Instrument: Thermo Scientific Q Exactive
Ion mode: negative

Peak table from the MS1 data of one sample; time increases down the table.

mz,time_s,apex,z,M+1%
298.156,160,6.3e4,-,-
459.333,160,6.0e4,-,-
283.192,160,5.9e4,-,-
427.287,160,5.9e4,-,-
349.087,160,4.4e4,-,-
390.537,160,2.6e5,-,-
169.087,160,1.9e5,-,-
403.270,160,1.6e5,-,-
132.082,160,1.3e5,-,-
132.045,160,1.2e5,-,-
213.150,160,1.2e5,-,-
203.083,160,1.1e5,-,-
185.118,160,1.1e5,-,-
149.061,160,1.0e5,-,-
409.273,160,9.9e4,-,-
126.031,160,9.7e4,-,-
373.296,160,8.8e4,-,-
487.173,160,8.5e4,-,-
114.020,160,7.5e4,-,-
117.056,160,7.2e4,-,-
510.224,160,6.7e4,-,-
224.056,160,6.5e4,-,-
177.092,160,6.2e4,-,-
448.174,160,6.1e4,-,-
159.103,160,5.9e4,-,-
100.004,160,5.5e4,-,-
123.056,160,5.5e4,-,-
353.200,160,5.2e4,-,-
445.199,161,2.6e5,1,21
130.944,161,1.9e5,-,-
98.025,161,1.7e5,-,-
309.101,161,1.2e5,-,-
312.172,161,1.2e5,-,-
166.014,161,9.7e4,-,-
199.134,161,7.2e4,-,-
191.108,161,7.1e4,-,-
120.020,161,7.1e4,-,-
349.202,161,5.8e4,-,-
465.105,161,5.1e4,-,-
176.072,161,5.0e4,-,-
173.082,161,4.3e4,-,-
182.046,161,2.8e5,-,-
151.040,161,2.0e5,-,-
145.087,161,1.3e5,-,-
299.259,161,1.3e5,-,-
114.936,161,9.1e4,-,-
165.056,161,7.9e4,-,-
455.219,161,7.7e4,-,-
88.040,161,7.3e4,-,-
181.992,161,6.6e4,-,-
97.029,161,5.9e4,-,-
279.164,161,5.8e4,-,-
467.102,161,5.8e4,-,-
200.986,161,5.6e4,-,-
105.046,161,5.1e4,-,-
204.970,161,5.0e4,-,-
199.098,161,4.9e4,-,-
156.067,161,4.5e4,-,-
126.056,161,4.4e4,-,-
174.955,161,4.0e4,-,-
120.909,161,3.7e4,-,-
200.093,162,1.6e5,-,-
181.009,162,9.3e4,-,-
160.040,162,7.2e4,-,-
210.932,162,7.1e4,-,-
196.025,162,7.0e4,-,-
78.941,162,6.9e4,-,-
105.979,162,6.8e4,-,-
99.926,162,6.6e4,-,-
197.020,162,6.5e4,-,-
94.951,162,6.3e4,-,-
283.419,162,6.3e4,-,-
132.923,162,5.9e4,-,-
118.918,162,5.5e4,-,-
685.544,162,5.2e4,-,-
285.207,162,5.1e4,-,-
119.976,162,4.3e4,-,-
110.036,162,3.9e4,-,-
713.575,162,3.7e4,-,-
142.087,162,4.1e5,-,-
298.943,162,2.3e5,-,-
87.009,162,2.2e5,-,-
130.066,162,1.9e5,-,-
196.994,162,1.2e5,-,-
137.024,162,9.8e4,-,-
213.052,162,9.4e4,-,-
94.030,162,8.8e4,-,-
180.030,162,8.4e4,-,-
149.009,162,8.4e4,-,-
155.071,162,6.9e4,-,-
217.042,162,6.7e4,-,-
116.934,162,6.4e4,-,-
171.066,162,5.6e4,-,-
162.056,162,4.8e4,-,-
177.997,162,4.8e4,-,-
100.946,162,4.5e4,-,-
512.289,162,3.9e4,-,-
162.031,162,3.7e4,-,-
142.917,163,3.7e5,-,-
225.062,163,2.5e5,-,-
131.071,163,1.8e5,-,-
213.015,163,1.2e5,-,-
146.061,163,1.1e5,-,-
138.056,163,9.2e4,-,-
232.979,163,7.3e4,-,-
91.030,163,4.7e4,-,-
201.067,163,4.6e4,-,-
166.040,163,4.6e4,-,-
140.919,164,3.4e5,-,-
218.046,164,2.1e5,1,12
107.050,164,1.1e5,-,-
185.082,164,9.6e4,-,-
181.018,164,6.7e4,-,-
87.003,164,4.8e4,-,-
136.015,164,3.7e4,-,-
396.348,164,3.6e4,-,-
187.097,164,1.3e5,-,-
405.286,164,7.3e4,-,-
157.050,164,4.1e4,-,-
491.359,165,3.5e5,1,33
395.244,165,2.2e5,1,22
101.981,165,4.4e4,-,-
116.035,165,4.2e4,-,-
466.302,165,3.8e4,-,-
183.066,166,5.2e4,-,-
110.025,166,5.1e4,-,-
108.022,167,8.8e4,-,-
117.929,167,5.3e4,-,-
167.035,167,4.9e4,-,-
195.033,167,9.0e4,-,-
121.072,167,7.7e4,-,-
95.010,167,6.1e4,-,-
178.844,167,5.0e4,-,-
136.016,167,4.9e4,-,-
217.062,168,9.3e4,-,-
116.051,168,6.0e4,-,-
336.899,168,9.1e4,-,-
120.987,168,8.1e4,-,-
112.986,169,2.7e5,-,-
277.156,169,6.2e4,-,-
122.025,170,7.3e4,-,-
155.083,170,6.1e4,-,-
885.549,170,2.6e5,1,48
514.284,170,1.5e5,1,29
137.987,170,1.1e5,-,-
299.026,170,6.0e4,-,-
121.072,170,5.1e4,-,-
132.057,170,4.7e4,-,-
180.842,170,4.1e4,-,-
128.072,171,7.6e4,-,-
165.019,171,7.1e4,-,-
139.007,171,5.4e4,-,-
401.041,171,4.9e4,-,-
176.984,171,4.5e4,-,-
339.927,171,4.2e4,-,-
404.016,171,3.8e4,-,-
195.906,171,3.7e4,-,-
235.954,172,1.6e5,-,-
209.046,173,1.8e5,-,-
451.214,173,5.4e4,-,-
454.188,173,4.7e4,-,-
254.882,174,1.6e5,-,-
251.013,174,5.2e4,-,-
357.062,174,4.4e4,-,-
243.171,174,4.2e4,-,-
427.169,174,7.7e4,-,-
248.080,174,5.1e4,-,-
206.082,175,7.7e4,-,-
309.102,175,7.3e4,-,-
111.009,175,3.8e4,-,-
393.278,176,3.3e5,1,19
766.540,176,1.5e5,1,49
762.508,176,1.0e5,1,57
327.077,176,8.9e4,-,-
183.041,176,6.0e4,-,-
192.067,176,5.6e4,-,-
790.540,176,5.0e4,-,-
242.176,176,1.4e5,-,-
738.508,176,6.1e4,1,47
97.965,176,5.2e4,-,-
134.945,176,4.6e4,-,-
116.004,176,4.2e4,-,-
116.894,176,4.1e4,-,-
114.896,176,3.9e4,-,-
258.921,177,2.6e5,-,-
70.946,177,2.2e5,-,-
198.954,177,1.9e5,-,-
72.943,177,1.8e5,-,-
195.976,177,1.6e5,-,-
140.976,177,1.5e5,-,-
142.973,177,1.3e5,-,-
276.932,177,1.1e5,-,-
128.999,177,1.0e5,-,-
252.942,177,9.8e4,-,-
193.979,177,9.4e4,-,-
92.025,177,7.1e4,-,-
197.973,177,7.1e4,-,-
140.873,177,6.5e4,-,-
131.071,177,6.3e4,-,-
130.996,177,6.3e4,-,-
